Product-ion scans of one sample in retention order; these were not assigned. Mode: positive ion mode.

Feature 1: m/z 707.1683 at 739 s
80.9533:20 133.0896:17 157.0145:16 171.0807:25 209.0293:18 224.1336:19 233.0129:19 267.1016:21 285.0233:25 299.0540:21 301.0037:21 344.8924:17 355.0725:20 371.0996:16 384.8888:20 672.8705:18 705.4666:25 707.1696:100

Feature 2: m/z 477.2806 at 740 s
99.0445:9 121.0107:18 132.9900:10 153.0066:10 187.1519:9 207.0968:9 219.1748:10 223.1218:9 249.1103:9 251.0030:10 256.8223:9 324.9027:9 367.0906:9 450.7184:13 454.7053:10 458.2167:10 475.4177:10 477.2776:100

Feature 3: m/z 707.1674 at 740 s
82.9456:14 109.0680:19 129.1022:15 182.9724:13 215.0297:15 223.0613:22 267.0027:15 287.0080:20 336.2430:14 357.0622:14 358.0625:15 373.0946:15 436.2376:14 448.9582:16 580.9849:16 704.6086:19 705.4674:14 707.1613:100

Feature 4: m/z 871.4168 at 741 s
156.0394:38 184.0734:88 207.0974:34 207.9851:28 262.0510:27 265.0188:27 266.9985:34 299.0592:28 402.7496:35 455.3001:31 469.6887:31 500.2599:29 594.3444:30 598.3127:29 659.0099:28 686.5941:28 868.5493:35 871.4203:100

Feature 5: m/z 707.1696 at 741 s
184.0704:10 193.0030:7 225.0462:12 227.0464:11 300.0615:11 305.1342:7 355.0750:26 357.0697:9 360.0338:9 371.1051:15 372.1052:24 373.0964:11 374.1068:9 431.0871:12 450.2145:9 463.2375:9 579.9851:8 707.1674:100

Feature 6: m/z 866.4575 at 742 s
123.0382:17 167.0521:26 184.0734:100 223.0658:28 225.0452:30 227.0242:21 283.0311:32 300.0589:21 315.3113:17 371.0992:40 446.1139:22 462.3248:17 463.3232:19 506.3678:20 604.5350:23 609.3700:40 610.3510:24 669.3491:19

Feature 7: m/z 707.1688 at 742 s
223.0664:7 224.0670:4 225.0498:5 285.0103:4 287.0047:4 299.0634:7 300.0619:3 301.0594:7 355.0735:7 357.0681:5 359.0234:4 360.0294:5 371.1012:6 372.1045:6 373.0995:10 446.1222:3 447.1159:3 707.1672:100

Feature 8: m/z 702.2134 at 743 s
207.0322:15 223.0631:38 225.0434:45 266.9998:26 281.0516:19 285.0100:40 286.0088:15 297.0809:17 299.0613:53 355.0698:61 356.0692:21 359.0280:20 371.1017:100 372.1036:34 373.0982:21 429.0931:27 445.1208:48 446.1234:15

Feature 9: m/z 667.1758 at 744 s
149.0473:14 167.0567:21 225.0416:23 239.0936:29 266.9981:12 281.0537:15 285.0130:18 295.1043:15 299.0645:26 324.9842:20 355.0706:55 356.0704:13 359.0279:51 360.0326:22 361.0262:22 429.0868:100 430.0881:45 431.0854:37

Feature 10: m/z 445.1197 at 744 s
91.0600:18 149.0428:36 167.0578:20 216.9976:19 223.0590:22 227.0420:18 237.1454:18 239.1040:23 274.9587:19 287.0134:17 326.0275:18 334.2150:22 359.0258:100 360.0320:45 361.0413:27 422.2848:19 429.0869:54 431.0916:31

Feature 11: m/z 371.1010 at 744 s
88.0850:22 129.0510:24 134.1096:20 147.0687:21 189.0880:18 223.0650:22 250.9673:19 260.0284:51 268.9827:24 285.0089:48 287.0076:23 326.9797:20 342.9978:28 347.0058:20 355.0695:100 356.0727:38 357.0673:42 369.1859:32

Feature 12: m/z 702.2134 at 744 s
149.0452:17 223.0647:30 225.0447:45 266.9987:26 268.9796:15 281.0511:18 285.0081:19 297.0830:18 299.0620:54 355.0681:41 356.0715:21 359.0320:18 371.0994:100 372.0987:30 429.0884:31 430.0904:15 445.1224:32 446.1176:24

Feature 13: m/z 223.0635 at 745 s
81.0686:11 95.0865:14 113.0619:15 116.9700:12 121.1056:12 133.1083:11 135.1203:14 137.9644:49 141.9349:20 155.9763:39 156.9825:23 159.9442:14 182.9612:31 192.9706:12 198.9737:14 200.9739:100 207.0368:17 223.0607:32

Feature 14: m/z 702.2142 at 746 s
167.0574:24 207.0339:32 223.0642:57 225.0422:64 266.9978:39 281.0511:50 297.0841:31 299.0598:37 355.0707:100 356.0759:32 359.0359:26 371.1023:75 372.1011:30 373.1029:23 429.0902:43 445.1186:42 503.1007:24 698.4155:34

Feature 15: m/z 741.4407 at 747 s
86.0990:9 135.1137:6 161.1311:5 164.0074:6 164.9853:5 184.0742:8 186.0782:6 258.1061:6 300.0628:7 359.0340:7 419.1925:5 433.2994:17 441.2491:6 503.1157:6 601.5137:21 601.5509:10 602.5252:13 741.4446:100

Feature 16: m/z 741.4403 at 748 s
95.0873:7 123.0850:6 127.0785:8 173.9922:6 184.0740:20 239.0978:12 284.0315:6 290.9433:6 299.0585:11 337.2750:8 351.2084:7 358.9335:6 433.3044:10 435.3113:6 601.5231:41 602.5206:26 603.5288:8 741.4421:100

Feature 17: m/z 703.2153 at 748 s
184.0758:35 207.0309:59 221.0882:35 223.0657:72 224.0633:43 225.0443:73 285.0093:77 297.0877:40 299.0628:69 355.0713:100 356.0672:35 371.0978:99 372.1025:36 373.0782:37 430.0958:37 446.1165:34 603.2056:36 699.4221:37

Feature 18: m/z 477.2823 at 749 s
80.9516:8 99.0836:6 111.0832:6 162.9119:7 171.0224:10 184.0781:6 184.8933:5 193.0914:6 222.1188:5 243.1040:5 365.1509:9 380.1604:6 433.3203:6 456.9893:5 475.2562:7 475.2898:6 475.3307:7 477.2820:100

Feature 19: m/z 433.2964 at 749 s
116.9746:59 123.0430:52 124.9998:50 137.0098:46 153.0017:57 165.1539:52 166.9932:65 169.0895:65 180.9907:48 184.0693:100 199.0163:55 203.0389:55 209.0796:48 229.0033:59 230.0020:74 266.0069:54 272.0110:66 431.3198:55

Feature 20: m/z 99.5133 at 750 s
83.9396:7 83.9955:7 88.0058:63 89.0024:14 93.0004:11 97.0104:100 98.0078:54

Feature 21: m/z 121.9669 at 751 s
92.9012:4 121.9668:100

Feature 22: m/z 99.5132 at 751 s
79.0003:15 88.0061:6 89.0028:19 96.9808:9 97.0103:100 98.0091:27

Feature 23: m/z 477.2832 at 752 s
108.0896:7 111.1172:7 123.0416:8 131.0841:10 148.0538:7 169.0965:7 181.0229:10 183.0625:7 184.0726:7 285.1339:7 287.1345:7 290.8470:7 291.0201:7 309.1343:9 420.2301:7 474.8250:7 475.3911:21 477.2842:100

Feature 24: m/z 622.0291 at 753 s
228.9099:2 243.9397:2 247.9359:2 248.9209:2 250.9107:3 274.9257:3 289.9407:4 290.9230:3 291.9461:2 331.9521:2 393.9659:4 455.9936:3 475.9842:2 477.9920:6 540.0049:11 541.0061:3 558.0225:2 622.0291:100

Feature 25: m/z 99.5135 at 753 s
79.0018:11 80.0008:8 83.0540:11 88.0057:72 97.0108:100 98.0067:11

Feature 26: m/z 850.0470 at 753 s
101.0526:5 123.0415:9 184.0759:5 207.0319:10 227.9273:10 236.9609:6 299.9265:9 356.0730:8 371.1090:9 409.1903:6 429.0845:6 461.3186:6 609.3683:9 807.9975:100 809.0118:15 810.0039:7 835.6100:5 850.0391:24

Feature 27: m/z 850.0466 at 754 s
184.0717:16 223.0644:8 239.9924:6 248.9217:8 297.9346:7 299.0644:9 355.0732:11 356.0738:7 371.1065:10 462.3207:6 609.3766:10 675.9041:7 675.9767:13 739.7952:6 808.0065:100 809.0101:29 809.9980:7 850.0430:28

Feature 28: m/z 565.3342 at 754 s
115.0758:3 125.0241:4 137.1339:4 139.1486:3 150.0032:3 184.0748:3 216.0868:3 227.0844:4 263.0038:3 281.2913:3 282.2800:4 289.8678:3 299.3063:3 305.1410:3 443.3108:3 465.7042:4 509.2791:3 565.3333:100

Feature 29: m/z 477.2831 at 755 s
137.0079:8 139.0766:6 143.0184:5 153.0055:15 171.0152:8 180.9850:8 184.0751:7 192.9974:5 194.0885:6 209.0810:6 267.1205:9 321.1269:7 365.1474:6 386.7671:6 425.2079:6 446.0413:6 475.3978:9 477.2843:100

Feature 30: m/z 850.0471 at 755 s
175.9885:11 184.0736:20 245.9334:10 248.9170:8 285.0096:12 319.9307:13 371.1015:17 429.0931:9 446.1266:8 461.3413:10 543.9626:12 563.9604:9 655.9615:9 675.9869:17 808.0002:100 809.0062:19 847.7001:9 850.0375:18

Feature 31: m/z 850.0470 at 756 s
184.0756:10 223.0639:4 225.0441:6 227.9248:6 246.9185:6 281.0591:4 285.0229:4 317.9333:6 319.9288:8 355.0720:14 371.1035:13 431.9411:4 461.3289:6 675.9919:6 808.0024:100 809.0166:11 810.0043:6 850.0410:24

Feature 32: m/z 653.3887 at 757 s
158.9943:4 168.1774:4 171.0127:6 184.0706:6 207.0296:5 209.0849:4 243.0923:4 252.2711:4 263.2487:4 264.2709:19 265.2721:4 282.2751:6 419.1827:6 561.3664:4 581.2991:4 632.6325:5 650.4348:6 653.3842:100

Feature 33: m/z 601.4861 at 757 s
121.0657:22 164.9834:30 178.9637:11 179.0045:22 180.0022:16 180.9783:30 194.9966:20 196.9823:21 197.0148:11 198.9934:19 213.0089:25 214.9863:24 229.0001:24 247.0101:22 265.0843:11 268.0892:17 283.0941:13 601.4861:100

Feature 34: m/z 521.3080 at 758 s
125.0907:3 130.0862:4 157.0197:4 182.1556:3 185.0263:3 187.0009:4 223.0618:5 270.9699:3 282.0519:3 282.1688:3 299.0600:7 300.0739:3 433.2581:5 438.9646:3 463.2687:4 486.2606:3 519.2643:5 521.3080:100

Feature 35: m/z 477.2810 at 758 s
97.0650:6 121.0161:5 155.0179:5 170.9912:4 171.0160:5 184.0343:5 190.1184:5 200.0749:5 203.1043:6 213.0135:6 223.0668:5 231.1448:4 281.1176:5 367.1206:5 426.2996:5 475.2225:6 475.4083:8 477.2800:100

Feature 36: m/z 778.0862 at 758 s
146.9818:19 184.0744:52 185.0783:17 223.0625:11 285.0143:14 285.8203:12 299.0641:14 300.0602:12 355.0703:12 357.0688:11 371.1047:30 373.1088:11 693.9888:100 694.9977:22 736.0408:22 774.6235:14 775.6290:12 778.0963:12

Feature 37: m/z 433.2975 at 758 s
123.0375:24 164.9873:20 176.9812:18 180.9846:39 184.0768:28 194.9926:22 197.0122:40 213.0101:33 214.9869:21 229.0014:44 247.0085:18 248.0091:18 281.1062:23 345.2213:20 389.7763:23 391.2728:34 431.2510:20 433.2945:100

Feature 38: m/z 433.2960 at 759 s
99.0467:26 123.0818:35 141.0522:30 157.0802:26 179.0015:97 180.9897:34 184.0754:88 197.0812:42 198.9884:42 210.9932:38 229.0031:87 264.2655:27 309.9742:28 321.1430:33 351.1868:29 389.2780:27 394.3106:31 433.3016:100

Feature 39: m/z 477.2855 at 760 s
83.0874:11 144.0414:6 196.1712:12 253.0419:36 308.8138:7 309.1045:11 361.1223:6 365.1694:23 366.1729:11 369.7980:6 421.2344:13 422.2597:8 440.2562:12 461.2525:9 461.2818:11 475.3573:7 475.4041:17 477.2827:100

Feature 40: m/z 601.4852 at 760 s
164.9859:50 179.0015:68 180.0053:15 180.9793:36 181.0016:18 194.9975:19 197.0025:22 198.9940:18 213.0095:41 214.0051:17 214.9854:49 229.0007:52 230.9818:22 237.1116:16 283.0889:18 297.1006:15 599.2596:17 601.4933:100

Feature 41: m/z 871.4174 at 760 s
137.1349:20 138.9095:19 148.9927:17 149.0458:17 184.0732:61 207.0339:20 225.0435:21 277.1421:33 337.1615:20 355.0703:30 359.0338:33 393.2995:51 463.3472:17 476.0798:18 489.0419:18 491.1076:22 868.6972:22 871.4133:100

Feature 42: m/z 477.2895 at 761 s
183.0846:8 184.0752:11 195.0989:7 197.0786:9 209.0811:10 253.0448:33 254.0442:10 309.1066:31 365.1685:100 366.1707:17 383.1833:19 384.1780:7 421.2327:48 422.2371:17 439.2333:12 461.2567:16 475.3056:10 475.3964:13

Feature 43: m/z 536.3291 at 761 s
147.1181:15 166.0604:15 177.0109:13 181.0876:14 253.0446:41 263.1250:14 281.2960:21 282.2850:13 309.1052:99 365.1695:100 366.1664:17 421.2315:99 422.2327:35 477.2908:82 478.2910:53 489.8097:27 499.2875:27 503.4834:13

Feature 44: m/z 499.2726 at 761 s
109.0634:12 121.0647:12 123.0450:12 139.0674:16 171.1005:13 190.9071:27 197.1414:15 206.1376:16 223.0942:22 241.1021:15 251.1291:14 343.2053:14 349.9946:13 353.1490:12 399.9595:12 432.7270:15 497.2630:29 499.2751:100

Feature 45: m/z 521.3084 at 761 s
97.0682:4 123.1183:3 125.1645:4 147.1154:6 154.0712:4 253.0420:6 309.1053:12 359.1103:3 365.1640:6 384.1932:4 421.2289:8 422.2253:4 460.3756:4 474.2210:4 475.2128:4 477.3017:6 519.3267:6 521.3087:100

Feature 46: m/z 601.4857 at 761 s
123.0402:11 151.1174:13 162.9728:11 164.9884:11 179.0018:30 179.9991:12 180.9784:17 194.9973:24 197.0081:24 213.0041:29 214.9850:30 229.0008:28 230.0000:12 232.9969:10 247.0145:22 267.0929:13 267.1201:10 601.4846:100

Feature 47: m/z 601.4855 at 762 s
164.9875:9 179.0037:20 180.9856:7 182.9948:5 194.9991:18 197.0129:13 198.9946:7 213.0081:18 216.9865:5 229.0003:7 230.0050:15 247.0166:11 271.1144:5 277.2227:6 399.2342:6 435.3116:6 455.2362:5 601.4857:100

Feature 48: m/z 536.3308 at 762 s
123.0413:18 137.0587:19 201.0593:14 223.0635:30 233.0085:16 253.0451:100 279.9588:15 282.2841:45 283.2855:26 299.3101:15 309.1032:45 338.1510:17 365.1652:44 366.1722:21 421.2259:50 422.2307:26 477.2944:52 478.3075:15

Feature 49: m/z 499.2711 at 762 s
83.0910:20 99.0790:15 111.0420:19 123.0426:25 155.0859:15 163.0759:15 171.0128:25 197.0211:17 211.0271:18 223.1153:26 239.0950:28 258.0351:18 267.1231:20 293.1739:15 309.1260:17 497.2545:22 497.2934:23 499.2729:100

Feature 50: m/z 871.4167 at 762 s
184.0746:38 225.0437:12 253.8995:14 263.2353:12 269.9799:17 272.1133:11 283.0538:15 284.0600:12 286.0038:13 372.1055:12 373.1149:14 447.0306:12 462.3289:14 467.2512:12 593.3043:12 609.3654:18 686.3857:13 871.4118:100

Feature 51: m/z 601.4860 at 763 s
164.9876:6 177.1233:4 179.0022:22 180.9835:9 190.9030:6 196.9762:6 197.0131:9 198.9921:12 210.9919:11 213.0088:12 214.9857:8 215.0170:5 229.0006:23 247.0072:7 250.1896:4 266.1865:5 599.4614:6 601.4894:100

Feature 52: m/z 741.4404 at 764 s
149.0481:8 178.9998:7 184.0732:6 225.0453:4 239.1019:8 240.0922:5 265.0992:9 278.2249:5 299.0546:13 326.9656:6 403.7846:5 415.0375:5 430.0879:6 433.2958:14 434.3038:5 601.5136:8 739.4653:6 741.4391:100

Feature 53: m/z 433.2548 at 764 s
115.0765:12 122.9618:9 149.0202:9 164.9864:15 178.9972:14 180.0718:8 184.0756:28 214.9850:17 227.9488:9 378.4253:10 386.7734:8 388.7802:23 389.7765:17 390.7810:10 391.0969:11 398.2820:9 403.1000:9 433.2542:100

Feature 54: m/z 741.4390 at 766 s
167.0568:8 184.0787:7 221.0874:7 261.1131:6 296.0130:6 299.0620:20 315.1414:8 359.1703:8 371.1178:8 415.0380:6 433.3044:15 503.1186:11 599.4276:7 601.5131:13 602.5141:7 603.5156:6 699.9474:7 741.4429:100

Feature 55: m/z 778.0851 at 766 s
95.0868:12 123.0414:16 149.0443:14 184.0753:58 197.1413:16 199.0056:14 215.9669:13 225.0484:15 299.0615:14 300.0743:14 309.1882:16 359.0274:13 367.1756:14 579.9937:15 650.4021:12 693.9877:100 736.0437:30 774.6378:22

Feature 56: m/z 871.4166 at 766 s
137.0586:12 139.0759:11 166.0529:16 184.0747:25 185.0128:16 208.0331:12 225.0376:14 227.0187:17 250.0137:15 266.9268:11 268.0401:11 363.2294:12 390.1054:11 427.1061:12 572.2024:12 612.3499:13 869.4479:12 871.4142:100

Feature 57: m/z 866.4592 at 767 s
119.0916:25 147.1163:17 184.0725:100 193.0829:16 223.0644:17 231.2127:19 268.0059:21 299.0608:28 309.1438:19 321.1321:17 325.0853:17 356.0728:43 371.0986:27 535.3430:20 537.3311:16 609.3659:50 698.5483:23 864.7357:23

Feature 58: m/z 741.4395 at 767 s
124.9971:5 179.0037:7 184.0722:17 211.0916:7 225.0433:12 229.1070:6 233.1924:6 254.9591:6 281.0534:12 282.0529:6 299.0615:22 367.1802:6 434.3038:7 552.0294:6 599.5009:7 601.5187:11 678.4103:5 741.4409:100

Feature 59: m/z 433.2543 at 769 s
83.0599:6 85.1016:8 115.9641:6 142.9681:6 164.9903:9 194.9980:10 196.1169:7 230.0085:6 321.1314:6 323.2115:6 380.7723:6 388.7729:10 389.7740:6 389.7997:6 390.7865:6 397.1858:6 400.2892:7 433.2563:100

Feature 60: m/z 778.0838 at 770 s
184.0748:40 191.9670:10 245.9445:12 267.0216:12 297.9269:24 298.8025:10 299.0663:16 355.0659:12 356.0697:10 359.0247:23 362.9122:10 363.2890:10 373.0984:17 469.9795:10 480.0135:12 589.9150:10 693.9892:100 736.0275:35

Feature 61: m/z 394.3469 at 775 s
134.0988:13 184.0734:17 189.1148:4 199.1360:4 204.0879:3 205.1286:3 209.0821:4 251.2517:4 264.2705:4 293.2121:4 313.2063:5 322.2479:11 323.2592:7 329.2741:4 335.1784:4 379.3144:4 385.3299:4 394.3452:100

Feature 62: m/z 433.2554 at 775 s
125.0560:10 142.9817:14 167.1027:10 179.0075:10 195.1001:14 197.0153:11 201.1055:11 229.0004:17 251.0630:10 258.9524:11 264.2751:11 297.1167:15 357.1537:12 379.7658:12 388.7797:28 389.2826:27 391.2107:11 433.2534:100

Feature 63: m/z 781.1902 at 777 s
86.0953:9 125.0011:14 146.1162:8 146.9838:14 184.0745:82 246.9225:8 248.9941:8 314.2727:8 355.0641:9 356.0705:11 372.0966:12 504.1122:8 506.1125:11 693.9883:32 696.0013:12 736.0383:12 737.0131:11 781.1865:100

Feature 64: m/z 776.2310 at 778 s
117.0940:13 184.0730:100 243.9419:13 281.0488:15 286.0168:16 299.0620:23 355.0742:16 356.0685:12 357.0663:16 371.0923:15 374.0778:11 445.1204:14 446.1191:10 693.9909:39 694.9919:13 736.0323:25 773.6412:19 774.6504:12

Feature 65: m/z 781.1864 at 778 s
184.0741:55 223.0675:18 225.0418:9 226.0404:10 285.0080:8 287.0129:9 299.0630:15 301.0677:8 355.0663:7 356.0793:14 357.0684:8 371.1025:13 372.1072:8 373.1043:7 445.1159:10 446.1223:8 693.9902:25 781.1859:100

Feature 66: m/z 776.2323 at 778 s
149.0468:18 184.0745:51 223.0638:59 225.0430:44 285.0097:51 297.0777:26 299.0622:46 300.0626:24 355.0692:40 356.0717:21 359.0255:18 371.1008:100 372.1082:18 373.0971:18 429.0902:29 445.1240:31 446.1216:22 693.9921:48

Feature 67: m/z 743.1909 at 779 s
147.0666:9 149.0465:23 167.0568:29 225.0422:16 239.0980:21 281.0528:21 299.0608:100 300.0629:21 301.0572:16 344.9766:15 355.0704:13 359.0294:36 415.0358:15 429.0904:29 430.0927:8 503.1053:24 505.1012:9 741.4418:51

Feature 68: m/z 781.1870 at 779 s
184.0735:16 223.0627:4 225.0433:3 281.0508:3 286.0094:3 299.0624:4 300.0674:3 355.0689:6 356.0726:5 357.0715:6 371.1008:7 372.1044:10 373.1004:5 430.0849:4 445.1187:5 447.1170:3 693.9934:5 781.1871:100

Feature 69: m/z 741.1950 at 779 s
149.0453:32 167.0566:21 225.0434:19 239.0961:30 281.0522:27 283.0358:9 285.0100:9 299.0626:100 300.0633:26 301.0606:13 341.0194:9 355.0688:17 359.0279:26 415.0389:15 429.0879:29 503.1095:34 504.1100:16 505.1077:10

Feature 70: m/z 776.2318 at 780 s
184.0727:33 207.0348:20 223.0639:50 225.0446:51 267.0000:32 281.0511:33 285.0081:52 299.0623:71 355.0698:75 356.0693:41 359.0278:49 371.1022:100 372.1034:29 373.1006:24 429.0897:25 445.1237:48 446.1205:21 503.1092:24

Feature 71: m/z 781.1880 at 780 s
184.0742:10 223.0657:4 225.0433:4 285.0126:4 299.0643:8 300.0613:4 301.0565:4 355.0740:4 356.0726:4 357.0708:4 359.0294:3 371.1022:10 372.1036:9 373.0984:7 374.1001:5 430.0896:4 447.1151:4 781.1873:100

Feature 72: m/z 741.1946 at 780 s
147.0666:16 149.0452:25 167.0557:20 225.0423:18 239.0962:30 281.0519:28 299.0624:100 300.0643:30 301.0589:16 326.9666:11 344.9780:12 355.0665:14 359.0281:28 360.0300:13 415.0347:14 429.0895:27 503.1101:23 504.1041:14

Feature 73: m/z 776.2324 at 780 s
184.0761:36 223.0640:30 225.0432:49 267.0009:32 281.0527:32 285.0081:64 297.0822:23 299.0625:68 300.0642:22 355.0707:79 356.0710:32 359.0284:36 371.1029:100 372.1029:46 373.1039:21 429.0897:25 445.1188:52 693.9887:20

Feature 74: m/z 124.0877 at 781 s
83.0590:7 83.9400:3 84.0438:3 96.0438:2 98.9611:4 101.9488:2 102.9434:2 102.9590:3 105.9547:3 115.9656:38 116.9723:24 124.0887:100

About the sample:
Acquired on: maXis 4G
Run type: blank
Project: Nobel twin study blood plasma
Keywords: blood, serum, twins, NAFLD, Cirrhosis
